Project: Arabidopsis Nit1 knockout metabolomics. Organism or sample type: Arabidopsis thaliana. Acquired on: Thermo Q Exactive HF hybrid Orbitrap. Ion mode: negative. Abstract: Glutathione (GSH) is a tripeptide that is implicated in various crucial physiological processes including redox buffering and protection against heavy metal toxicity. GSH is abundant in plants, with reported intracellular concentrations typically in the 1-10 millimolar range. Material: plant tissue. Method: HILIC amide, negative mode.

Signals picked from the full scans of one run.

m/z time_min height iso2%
227.0307 1.30 7.8e5 -
265.0123 1.30 3.5e5 -
101.0232 1.30 1.9e6 -
197.8074 1.30 1.5e6 -
195.8104 1.30 1.2e6 -
154.9977 1.30 7.6e5 -
180.0152 1.30 6.9e5 -
199.8045 1.30 6.6e5 -
196.9756 1.30 6.4e5 -
343.0284 1.30 6.0e5 -
282.0664 1.30 5.1e5 -
171.0656 1.30 3.0e5 -
185.0086 1.30 2.8e5 -
189.0664 1.30 2.7e5 -
157.0497 1.31 1.0e6 -
277.0753 1.31 7.7e5 -
224.9531 1.31 7.2e5 -
236.0961 1.31 5.9e5 -
209.9892 1.31 5.6e5 -
160.8411 1.31 3.7e5 -
252.0626 1.31 2.7e5 -
128.9819 1.32 3.7e6 -
181.0135 1.32 4.1e5 -
252.9005 1.32 3.8e5 -
371.9688 1.32 3.7e5 -
225.1130 1.33 1.5e6 -
201.1128 1.33 1.2e6 -
242.9758 1.33 1.2e6 -
519.1150 1.33 3.3e5 -
152.0344 1.33 3.3e5 -
444.0788 1.34 2.6e6 -
508.9956 1.34 1.3e6 -
100.9324 1.34 1.3e6 -
193.0136 1.34 7.9e5 -
198.1131 1.34 6.4e5 -
281.0667 1.34 5.9e5 -
321.0619 1.34 5.7e5 -
154.9833 1.34 4.6e5 -
179.0343 1.34 3.4e5 -
363.0725 1.34 3.3e5 -
